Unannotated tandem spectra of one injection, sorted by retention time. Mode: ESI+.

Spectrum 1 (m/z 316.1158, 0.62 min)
107.0481/100.0;108.0575/55.1;108.0864/41.8;123.0834/34.7;154.0198/54.1;169.0802/31.6;172.8669/43.9;190.8643/56.1;197.0875/42.8;197.1060/66.3;205.0745/43.9;214.0465/36.7;217.0505/44.9;219.0167/39.8;230.0420/41.8;231.0302/38.8;259.8971/53.1;260.0602/35.7;261.0664/58.2;274.9102/52.1;300.0855/43.9;316.1182/74.5

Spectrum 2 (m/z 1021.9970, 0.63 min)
47.9283/4.2;260.7545/4.2;456.9817/12.7;642.6041/4.2;755.7548/6.8;777.6282/38.1;796.6984/31.3;812.9661/23.7;944.0051/100.0;944.3422/22.9;945.0038/45.8

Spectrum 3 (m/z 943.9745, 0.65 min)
572.7287/52.3;581.6899/100.0;607.8374/65.9;646.9993/11.4;739.6645/52.3;750.8141/56.8;758.6553/84.1;759.6479/77.3;831.5639/75.0;847.7300/65.9

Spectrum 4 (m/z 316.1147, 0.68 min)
93.0714/29.3;95.0869/23.4;115.0375/32.3;128.0047/24.5;129.0720/26.3;135.1201/29.9;137.0449/25.1;150.1160/24.5;154.0170/22.2;196.0625/25.8;197.0755/24.5;209.1210/28.7;231.0534/22.2;238.1043/28.1;255.0671/21.6;258.0415/25.1;259.0592/29.3;260.0592/100.0;262.0521/36.5;278.9098/27.0;279.8628/29.3;300.1030/22.2

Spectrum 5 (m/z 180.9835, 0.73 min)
89.9414/33.0;97.9694/45.0;101.0016/100.0;142.9440/53.0

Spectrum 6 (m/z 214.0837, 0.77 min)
115.9724/42.6;136.0774/40.9;166.9256/33.0;166.9461/33.9;168.9270/100.0;170.8312/20.0;171.9726/43.5;178.9244/44.3

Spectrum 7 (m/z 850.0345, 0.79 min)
135.0001/29.5;176.9783/18.8;185.1302/35.7;319.9402/27.7;347.1281/13.4;392.9401/28.6;400.9743/26.8;427.8383/49.1;431.2250/18.8;527.8132/34.8;544.9655/32.2;588.0056/31.2;655.9511/25.0;666.9723/19.6;676.9611/34.8;695.9637/23.2;701.5776/4.5;807.8193/21.4;808.0080/100.0;808.9738/21.4;809.9988/30.3;811.5687/9.8

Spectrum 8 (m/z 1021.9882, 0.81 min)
103.0597/25.9;293.0325/27.9;587.3689/25.2;600.7094/30.6;628.7676/21.1;702.9282/21.8;722.9742/25.2;737.7232/24.5;782.7693/22.4;782.9753/17.7;826.0124/19.7;831.7313/21.1;843.6386/26.5;873.5684/42.2;874.8926/21.1;905.2651/19.0;942.5980/17.0;944.0087/100.0;944.9573/27.9;944.9818/23.8;946.0109/17.7;948.3019/17.0

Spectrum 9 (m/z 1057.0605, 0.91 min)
116.9626/3.2;136.0696/73.4;137.0869/26.6;440.8000/19.5;681.6655/20.1;799.7603/26.6;816.6903/28.6;822.9420/11.0;854.3023/17.5;881.9938/26.0;887.8792/14.9;915.7198/16.9;922.0006/17.5;924.1232/16.2;943.9813/100.0;944.0958/19.5;944.4183/11.7;944.9883/20.1;945.9971/29.2;949.0360/16.2;975.9459/13.0;995.9826/20.1

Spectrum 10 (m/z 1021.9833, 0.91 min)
382.8457/20.8;522.7172/28.7;586.7748/26.7;645.9615/17.8;679.9153/26.7;717.6738/25.7;733.3981/18.8;815.3712/22.8;830.1464/22.8;835.6379/34.6;861.4496/35.6;867.5886/25.7;924.2744/23.8;930.6026/18.8;940.9167/33.7;943.9648/54.4;944.0071/100.0;944.9427/31.7;944.9789/63.4;979.5494/31.7;1001.9464/29.7;1002.9357/23.8

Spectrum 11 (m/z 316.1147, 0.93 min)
105.0676/55.8;107.0436/91.6;119.0861/44.2;128.0093/53.7;135.1272/44.2;146.0592/49.5;154.0187/51.6;162.0879/46.3;162.9767/51.6;168.0718/44.2;178.0628/40.0;196.0738/55.8;198.9310/44.2;208.0719/41.1;225.0542/49.5;232.0319/47.4;245.0869/44.2;260.0639/100.0;261.0656/43.2;263.0600/43.2;283.0671/50.5;316.1146/77.9

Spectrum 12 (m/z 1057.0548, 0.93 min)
90.0642/39.5;136.0710/38.0;136.1239/13.2;154.0804/34.9;573.9296/25.6;655.0179/34.1;678.0018/34.1;754.8333/29.5;763.0527/37.2;836.7834/27.1;848.0948/34.9;918.0164/27.9;922.5449/27.9;943.9897/100.0;944.9325/11.6;945.0057/47.3;946.0207/23.3;947.0200/18.6;949.0731/22.5;958.2622/17.1;983.9714/24.8;1037.4042/24.0

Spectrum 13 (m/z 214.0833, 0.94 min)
101.0028/40.2;108.0137/45.8;111.0864/33.6;115.9681/37.4;132.9036/31.8;136.0710/100.0;138.9506/21.5;138.9671/43.9;154.1101/28.0;156.0633/47.7;156.9722/29.9;168.9285/43.9

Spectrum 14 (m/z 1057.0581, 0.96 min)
54.0637/19.4;136.0740/86.5;279.2194/12.9;497.3540/21.2;518.7163/15.9;665.6415/15.9;677.6292/22.9;690.7540/25.3;714.7289/14.7;755.4300/12.4;816.6456/18.8;829.9580/12.9;856.7017/16.5;860.9539/20.0;910.2840/19.4;944.0031/100.0;944.1563/21.2;944.9934/32.9;945.0364/22.4;945.9491/13.5;946.0063/18.8;959.0333/17.7

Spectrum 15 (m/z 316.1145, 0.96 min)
64.0636/21.9;107.0499/26.7;114.0089/21.9;120.0459/26.2;120.0743/21.4;121.0621/20.4;131.8914/20.9;135.1064/23.3;141.0278/27.2;148.1063/20.4;154.9836/24.3;156.9922/25.2;161.0811/29.6;210.2280/20.4;217.0704/19.9;255.1660/20.4;259.0948/21.9;260.0581/100.0;262.0554/19.9;278.9301/28.6;300.0828/24.8;316.1123/20.9

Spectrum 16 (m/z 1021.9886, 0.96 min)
565.9471/22.8;710.9771/17.9;715.6551/21.1;717.7812/15.4;718.3519/8.1;719.4139/6.5;720.4125/5.7;721.7220/40.6;785.1429/17.1;795.9605/22.8;813.5770/21.9;880.2458/4.1;943.9968/100.0;945.0127/21.9;945.9675/21.1;1021.9933/27.6

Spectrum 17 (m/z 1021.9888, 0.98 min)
240.7778/38.6;300.8933/37.7;361.8924/31.6;422.8136/27.2;453.9726/30.7;498.9795/20.2;621.0545/24.6;680.6422/30.7;740.5956/36.0;825.6623/21.1;848.3226/14.0;893.4869/34.2;921.9645/17.5;943.9827/100.0;944.0413/29.8;944.5714/29.8;944.9877/21.9;945.0425/29.8;950.5206/17.5;988.9411/15.8;1005.9701/19.3;1007.9218/28.1

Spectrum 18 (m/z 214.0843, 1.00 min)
106.9488/31.7;116.9324/33.7;123.9744/29.7;136.0727/100.0;152.9557/50.5;153.0099/31.7;156.9628/42.6

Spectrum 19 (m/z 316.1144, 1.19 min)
107.0465/77.4;107.0786/39.8;114.0045/49.5;121.0664/51.6;123.0807/59.1;126.0240/53.8;128.0114/43.0;135.0022/64.5;141.0205/43.0;147.0735/44.1;156.0209/45.2;163.1103/100.0;180.9641/47.3;190.0367/50.5;196.0792/55.9;217.0350/49.5;258.0639/57.0;260.0563/58.1;261.9827/52.7;274.0218/47.3;286.0753/45.2;300.0869/48.4

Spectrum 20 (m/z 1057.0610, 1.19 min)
107.9722/25.7;135.0022/28.4;136.0743/33.8;137.0752/23.6;137.9552/22.3;253.9938/25.7;635.8784/18.9;659.6920/20.9;695.6633/18.2;748.1379/27.0;803.7670/16.9;829.6587/21.6;910.9615/20.3;942.8711/25.0;943.9919/100.0;944.0939/23.6;944.6252/26.3;944.9442/31.1;944.9980/20.9;945.5561/18.2;946.0090/22.3;946.1498/19.6

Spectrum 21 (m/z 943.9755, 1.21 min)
140.9803/21.4;162.0903/17.9;393.1920/28.6;419.7779/50.9;438.7503/25.0;443.0466/29.5;451.4991/30.3;606.7478/34.8;634.6743/30.3;685.8391/25.0;736.7002/27.7;791.6412/7.1;798.3138/31.2;865.2914/18.8;872.6079/24.1;902.0023/31.2;941.2032/8.0;943.9818/100.0

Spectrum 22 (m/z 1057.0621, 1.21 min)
136.0719/75.4;137.0757/21.9;138.9974/20.8;156.0109/27.8;453.2474/23.5;533.0978/12.8;543.0426/18.7;745.0759/15.5;789.9783/24.1;870.5278/12.8;872.5961/20.8;892.6178/17.1;903.2103/19.3;943.9789/100.0;944.1304/17.7;944.7114/19.3;944.9651/42.2;945.0064/35.8;945.0541/28.3;973.2362/14.4;997.5845/11.2;1039.9692/17.7

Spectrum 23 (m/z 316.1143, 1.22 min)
105.0410/40.2;107.0470/44.9;119.0903/38.6;123.0798/59.0;127.0584/33.1;133.0894/35.4;138.0066/38.6;145.0577/33.9;154.0127/33.9;155.0181/33.1;163.1167/44.1;167.0385/38.6;168.0794/37.8;192.0836/35.4;193.0143/38.6;196.0727/35.4;197.0725/47.2;198.0826/40.2;260.0581/100.0;261.0502/33.1;261.8474/34.6;277.9134/38.6

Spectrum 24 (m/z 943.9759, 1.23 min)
136.0752/100.0;175.0347/47.4;228.9799/31.6;301.2043/54.4;395.4849/78.9;425.7903/52.6;449.8095/87.7;465.4738/87.7;480.4896/73.7;493.7604/36.8;534.7910/49.1;632.6809/57.9;710.0059/75.4;715.1331/42.1;717.2797/57.9;722.8985/73.7;726.6763/45.6;747.0448/75.4;760.5918/70.2;818.2786/49.1;838.9846/35.1;921.9830/43.9

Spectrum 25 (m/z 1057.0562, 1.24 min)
136.0740/24.7;137.0754/29.2;140.0579/22.7;227.7737/17.5;265.0816/26.0;469.1311/18.8;540.7359/11.7;601.6555/15.6;633.4822/24.0;666.7560/17.5;671.5701/10.4;866.7334/16.2;873.5793/16.9;901.9615/17.5;913.6556/17.5;931.7572/21.4;943.9885/100.0;944.0764/20.8;944.9206/7.8;944.9797/44.8;946.0344/8.4;957.4741/6.5

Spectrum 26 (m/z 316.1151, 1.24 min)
81.9446/36.4;98.9986/47.5;105.0330/49.5;107.0478/39.4;120.0786/36.4;128.0093/35.4;131.0812/35.4;135.1179/55.6;141.0159/53.5;148.1135/50.5;154.0110/44.4;156.0109/35.4;158.9284/44.4;188.8890/54.5;198.0885/50.5;226.8434/37.4;233.0518/57.6;238.1136/38.4;255.8786/55.6;260.0594/100.0;262.0527/67.7;262.9891/45.5

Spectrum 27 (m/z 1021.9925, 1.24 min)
261.0592/27.4;270.9730/52.0;274.9124/24.5;329.2418/18.6;362.9270/22.5;520.8625/29.4;630.7199/11.8;639.8151/58.8;656.5778/10.8;657.6493/31.4;689.9588/29.4;741.9073/40.2;830.1182/39.2;856.9519/28.4;858.0010/32.3;889.2385/29.4;943.9769/100.0;944.0739/36.3;945.0170/40.2;960.2814/4.9

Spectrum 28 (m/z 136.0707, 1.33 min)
118.9168/100.0

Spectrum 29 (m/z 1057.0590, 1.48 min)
136.0714/74.0;138.0651/15.0;138.0885/17.3;139.0069/32.4;189.8776/25.4;498.7437/23.7;582.5683/15.6;595.0822/12.1;676.0076/12.1;728.0928/17.9;769.9791/13.3;863.6239/18.5;929.5765/21.4;943.9927/100.0;944.2101/16.2;944.9603/27.7;945.0375/37.0;945.9880/36.4;946.9889/13.3;996.5038/13.3;1011.8620/13.9;1022.9786/16.8

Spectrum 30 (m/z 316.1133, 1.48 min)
94.0649/34.6;98.9985/46.3;105.0452/39.7;106.0779/27.2;107.0477/44.1;108.0488/29.4;126.0083/41.2;154.0182/32.3;167.0206/23.5;176.0314/27.2;196.0876/30.9;197.0811/33.8;219.0305/25.0;225.1079/29.4;230.0441/33.8;233.0668/29.4;260.0544/43.4;262.0551/28.7;268.0548/27.9;272.0879/27.9;300.0898/36.8;316.1168/100.0

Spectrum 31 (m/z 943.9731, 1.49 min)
133.9865/16.8;190.0889/4.4;217.0848/33.6;249.8868/41.6;297.9605/4.4;457.7462/16.8;572.7188/33.6;592.7635/30.1;611.7592/26.5;616.7167/23.9;637.1138/27.4;696.1622/29.2;722.1489/24.8;735.3019/27.4;746.6678/23.0;861.0872/27.4;878.1202/15.0;943.9793/100.0

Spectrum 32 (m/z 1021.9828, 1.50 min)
435.7206/48.5;568.9429/21.5;651.8326/37.7;666.7914/33.1;712.7021/25.4;735.6744/23.1;735.9606/15.4;741.7712/31.5;745.5490/24.6;790.0071/26.1;793.6364/30.0;799.9515/28.5;839.2722/24.6;865.1396/14.6;892.6836/24.6;943.8861/10.8;943.9584/100.0;944.0005/32.3;944.0588/33.1;944.9626/15.4;946.0092/26.1;1001.9525/10.8

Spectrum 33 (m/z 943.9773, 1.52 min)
135.0044/34.5;201.0490/31.8;250.1636/30.9;259.1456/60.9;304.0777/27.3;329.2376/34.5;419.0033/30.0;510.7767/26.4;596.7143/33.6;619.3785/20.0;636.9276/43.6;642.4600/26.4;653.6578/30.0;666.6677/12.7;700.5643/31.8;807.7894/14.5;829.9335/31.8;840.2407/25.5;865.8826/22.7;927.8351/27.3;929.5031/22.7;943.9673/100.0

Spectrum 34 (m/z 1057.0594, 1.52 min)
55.9293/16.1;93.0695/15.3;136.0736/79.2;137.0728/17.5;138.0767/15.3;259.0752/21.5;616.1826/13.9;642.7678/10.2;657.9240/21.5;658.6389/8.4;699.8480/8.4;712.3775/12.4;739.6039/11.3;795.6614/11.7;823.2383/19.0;874.3371/12.4;942.8829/12.0;943.0540/15.0;943.9938/100.0;944.1667/13.1;944.9926/21.2;1025.6471/10.6

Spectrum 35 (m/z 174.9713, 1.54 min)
114.0873/42.4;115.9551/46.5;138.9510/100.0;140.8716/13.1;144.0860/21.2;156.9721/53.5;159.0913/48.5

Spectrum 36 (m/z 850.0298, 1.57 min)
175.8201/20.9;213.1466/31.0;245.9317/33.3;249.9621/27.1;327.9784/27.9;430.8026/23.3;465.6964/31.0;509.7605/20.9;522.7940/21.7;543.9472/22.5;564.0063/35.7;584.9820/25.6;655.9496/20.9;675.9863/21.7;676.4056/24.0;722.6298/29.5;791.6801/19.4;807.9496/22.5;807.9987/100.0;808.9863/48.8;809.2041/20.9;809.9970/19.4

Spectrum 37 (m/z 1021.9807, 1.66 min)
524.3564/17.9;650.6185/23.1;687.7431/27.3;706.2023/32.5;779.0800/49.6;779.1744/31.6;786.3134/35.9;817.7596/24.8;831.5688/11.1;848.5928/24.8;943.9867/100.0;945.0128/27.3;945.1643/27.3;945.9905/24.8;948.4102/12.0;952.5584/20.5

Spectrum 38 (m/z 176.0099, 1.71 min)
85.0453/50.5;93.0541/39.8;104.9451/26.2;113.9640/41.7;116.9281/44.7;120.9524/38.8;130.1233/62.2;138.9506/100.0;156.9649/35.9;158.9582/40.8

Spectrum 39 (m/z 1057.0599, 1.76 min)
71.0233/16.7;75.9868/13.2;94.0283/14.2;136.0694/25.7;137.0823/16.3;177.0125/17.0;359.0279/12.2;393.9345/21.9;563.9690/13.5;654.6459/11.1;672.7410/12.5;675.3868/11.1;685.7509/16.7;780.8980/15.6;824.3758/11.8;843.5679/11.1;858.0354/11.5;866.5746/10.4;941.9671/13.9;943.3971/12.2;943.9908/100.0;944.9843/20.8

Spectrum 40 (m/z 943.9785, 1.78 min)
265.9439/61.1;301.1382/50.0;386.9768/92.6;451.4948/74.1;540.7587/100.0;617.8538/57.4;657.9496/31.5;708.6479/72.2;750.7204/74.1;793.7706/51.9;830.4841/51.9;902.0081/61.1;925.9810/16.7;926.6049/20.4

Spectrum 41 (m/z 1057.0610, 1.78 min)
81.0425/9.8;136.0705/17.5;137.0775/19.9;141.0536/14.2;223.1025/13.8;476.2793/15.0;513.7996/10.2;667.7371/16.3;686.7358/12.2;741.9876/17.5;787.6476/11.4;808.0214/9.8;845.4471/19.9;862.0800/15.0;901.9364/10.2;921.9636/13.8;942.5713/19.5;944.0081/100.0;944.9376/13.8;945.0041/38.6;946.0148/12.6;1038.9166/10.2

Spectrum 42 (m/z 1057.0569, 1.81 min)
136.0737/56.5;137.0780/13.8;224.9198/4.7;289.0117/17.8;291.8338/12.6;482.4895/9.9;550.1111/13.4;656.5925/9.9;711.6927/11.1;747.2182/13.4;764.6475/12.6;815.7177/13.0;918.0821/7.5;926.9628/7.5;941.3744/11.5;943.9997/100.0;944.3936/12.6;945.0169/49.8;946.0187/34.4;972.8143/13.0;999.3206/9.9;1039.9523/18.6

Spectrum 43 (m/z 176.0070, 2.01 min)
116.9786/34.6;120.9562/32.7;122.9372/40.2;138.9524/100.0;139.9706/57.0;141.9391/21.5;156.9598/29.0;157.9611/42.1

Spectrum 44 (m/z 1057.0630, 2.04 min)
136.0715/67.9;441.2512/21.1;461.7106/11.5;473.0142/23.9;561.9758/11.5;567.7043/9.6;583.9477/17.9;654.8137/12.4;790.0068/13.3;832.8320/19.3;928.2781/7.8;941.1543/15.1;943.9969/100.0;944.1609/4.6;944.2037/6.0;944.3138/9.2;944.8828/9.2;944.9914/29.8;945.0786/12.4;945.9844/10.6;947.6808/25.2;977.9611/6.9

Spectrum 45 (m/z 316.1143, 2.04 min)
95.0831/39.4;105.9426/45.5;107.0465/39.4;107.0765/39.4;123.0829/41.4;126.9305/50.5;128.0587/35.4;133.0986/38.4;137.0403/36.4;141.0181/36.4;144.0263/36.4;154.0197/43.4;156.0234/48.5;169.0355/50.5;173.1306/40.4;202.9444/39.4;218.0683/55.6;238.8543/42.4;260.0501/100.0;262.0571/62.6;280.8677/52.5;306.8678/36.4

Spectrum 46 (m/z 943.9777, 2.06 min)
161.0681/13.3;199.0586/17.3;293.1680/19.1;354.7298/2.9;378.8329/15.6;484.8046/13.9;501.5921/16.8;511.8162/19.7;512.3297/17.3;512.7938/16.2;593.8453/9.2;599.8104/23.1;636.8671/12.1;741.9493/19.1;759.7014/24.9;789.0779/18.5;902.4741/15.6;929.1570/12.7;940.8668/7.5;940.9767/15.6;941.0621/15.0;943.9894/100.0

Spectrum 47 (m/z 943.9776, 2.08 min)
363.1653/76.8;375.2155/62.5;413.8530/42.8;433.4713/57.1;433.5044/51.8;442.4768/67.9;502.8099/66.1;556.1352/53.5;558.8563/100.0;588.7816/57.1;615.7725/75.0;626.9156/44.6;660.1619/66.1;755.6582/44.6;768.5873/51.8;773.5615/51.8;774.9960/71.4;785.6600/50.0;827.1833/46.4;836.9839/44.6;902.0079/83.9;921.9694/69.6

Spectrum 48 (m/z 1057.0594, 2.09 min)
114.0979/12.6;117.9051/14.3;136.0695/50.9;137.0798/13.9;526.8659/11.7;572.4277/9.1;614.4446/10.9;715.8560/16.1;784.6450/10.4;899.9586/9.1;914.1716/19.1;933.4393/10.0;934.9724/11.7;943.7324/8.7;943.9802/100.0;944.2869/9.6;944.9937/17.4;945.0781/16.5;945.5003/15.6;946.0052/23.5;946.8840/9.6;982.1041/15.6

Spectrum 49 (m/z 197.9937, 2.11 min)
62.0578/57.5;106.9180/56.4;110.9689/30.9;116.9282/20.2;131.9736/33.0;138.9648/63.8;140.9599/58.5;154.9587/46.8;156.9654/57.5;159.9587/47.9;161.0834/47.9;174.9691/100.0;174.9978/45.8

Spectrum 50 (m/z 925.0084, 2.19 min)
167.9384/3.3;237.1533/3.3;247.9297/5.8;248.9918/3.3;321.9323/3.4;341.9320/3.8;454.9337/3.2;545.9597/3.3;563.9596/4.5;565.9596/3.5;677.9677/9.9;678.9716/3.8;697.4286/3.0;717.5032/3.3;732.9724/3.1;789.9797/10.2;791.0087/5.3;808.0142/4.1;922.0097/100.0;922.4600/3.1;922.5195/3.3;923.0073/29.0

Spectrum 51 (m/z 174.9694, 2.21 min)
138.9469/46.6;138.9717/11.7;141.9629/38.8;143.9882/9.7;156.9591/100.0;156.9771/35.0;174.9662/47.6

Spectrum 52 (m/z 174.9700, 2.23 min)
78.9862/37.1;116.9346/35.6;120.9504/27.3;138.9543/100.0;156.9639/5.3;174.9662/32.6

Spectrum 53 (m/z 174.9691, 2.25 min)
64.0333/44.6;91.0548/47.8;125.0027/51.1;127.0382/37.0;135.9729/73.9;138.9527/100.0;144.0837/41.3;156.9597/35.9;156.9771/46.7;158.9534/34.8

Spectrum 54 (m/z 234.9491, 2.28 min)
101.9531/37.2;119.0360/46.0;124.0520/11.5;132.9608/38.9;137.0495/32.7;152.0389/15.9;153.0492/15.9;166.9819/29.2;169.9268/41.6;174.9792/31.9;178.9108/24.8;180.9238/100.0;181.0738/33.6;186.9270/37.2;189.1952/40.7;198.9323/10.6;201.9248/28.3;208.9252/27.4;234.9513/31.9

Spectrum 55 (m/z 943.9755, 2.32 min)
136.0679/77.3;396.3079/86.8;403.4082/32.1;484.1825/84.9;489.8091/66.0;516.7271/45.3;526.8019/75.5;548.8788/100.0;572.6991/43.4;660.1874/58.5;666.7343/37.7;789.9783/58.5

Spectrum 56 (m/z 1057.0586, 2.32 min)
133.9818/24.5;136.0215/9.4;136.0737/100.0;137.0658/20.1;149.9697/17.0;343.2112/10.3;598.7676/13.4;623.7102/13.0;708.6158/12.5;735.6953/19.6;736.8834/9.4;794.5162/13.4;808.5983/13.0;843.5611/13.0;930.1158/12.1;933.2993/18.3;944.0029/77.7;944.4050/12.5;944.9783/15.6;946.1307/9.4;949.3537/12.1;1039.9557/16.1

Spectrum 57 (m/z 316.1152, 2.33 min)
101.0167/48.9;101.9470/47.8;105.0450/53.3;105.0695/56.7;107.0485/48.9;121.0684/35.5;125.8608/44.4;135.0830/46.7;154.0130/56.7;154.0203/31.1;169.0846/43.3;182.0580/30.0;197.0820/100.0;198.0797/35.5;220.0507/35.5;238.1287/43.3;259.0783/33.3;260.0627/86.7;261.0587/45.6;262.0405/35.5;262.0630/81.1;316.1131/31.1

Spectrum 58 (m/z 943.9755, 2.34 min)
56.0202/28.6;127.0942/42.9;133.9772/75.6;149.9161/79.6;388.4779/75.6;442.4770/100.0;480.8468/55.1;577.7021/75.6;616.7411/40.8;662.7011/49.0;667.7011/75.6;711.8677/69.4;741.7220/32.6;772.6265/61.3;779.6632/36.8;847.0800/51.0;869.7115/67.4;881.9341/49.0;885.9936/67.4

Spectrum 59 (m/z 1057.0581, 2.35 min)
132.9104/21.9;134.9697/20.4;136.0735/85.2;139.0092/20.4;274.3414/11.7;327.2400/14.3;401.1370/8.2;540.7537/21.4;672.7612/13.8;732.2822/27.5;747.6097/23.5;756.2714/10.2;787.6812/19.9;819.9808/13.8;919.8618/13.3;943.9988/100.0;944.0782/12.2;944.9851/35.7;945.9896/42.4;948.7043/8.7;949.0905/12.8;1040.0011/17.9

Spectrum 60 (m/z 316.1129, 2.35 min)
63.9091/44.7;105.0696/41.7;119.0859/33.0;123.0777/65.0;127.0135/42.7;143.0224/53.4;149.0911/34.0;154.0111/100.0;156.0060/42.7;163.1157/36.9;168.0820/41.7;193.0890/41.7;196.0671/46.6;197.1313/55.3;198.0854/42.7;210.0891/35.0;216.0420/42.7;216.9059/45.6;261.0460/33.0;280.9144/51.5;313.9230/42.7;316.1157/63.1

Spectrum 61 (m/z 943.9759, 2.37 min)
205.0709/82.0;253.8986/72.0;368.8545/68.0;498.4903/72.0;548.8373/58.0;628.6366/54.0;660.8120/62.0;663.8445/58.0;687.9990/78.0;705.6418/56.0;752.2157/52.0;757.1587/100.0;769.0238/58.0;771.6487/74.0;829.9683/50.0;853.4877/62.0;854.6278/52.0;888.3060/56.0;891.0012/64.0;901.9905/68.0;905.6167/54.0;928.0902/66.0

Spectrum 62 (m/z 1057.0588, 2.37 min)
114.0829/23.4;128.8280/21.8;136.0723/100.0;461.1121/16.0;476.8530/14.4;730.6299/17.0;738.6411/14.4;740.0266/14.9;751.4189/19.7;802.6219/13.8;809.2783/25.0;818.6422/26.6;835.0911/14.9;878.9814/20.7;943.9922/95.8;944.9216/19.2;944.9783/19.7;945.0154/48.4;945.0971/25.0;945.9941/18.1;950.3544/24.5;993.9418/18.1

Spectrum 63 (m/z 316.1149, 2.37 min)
98.9965/31.7;105.0451/32.5;107.0448/27.8;117.0530/32.5;123.0432/27.0;144.0765/27.0;154.0186/29.4;156.0657/42.8;168.0846/36.5;173.1542/30.2;183.9133/28.6;197.0804/100.0;203.9124/38.9;210.1411/27.8;219.0305/28.6;223.0966/30.2;225.0869/34.9;234.0462/35.7;243.0251/38.9;247.0944/34.9;260.0546/86.5;262.0645/42.1

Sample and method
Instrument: maXis
Run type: standard
Dose: 10 µM
Extract: methanol
Study: NIH Pharmacologically Active Library
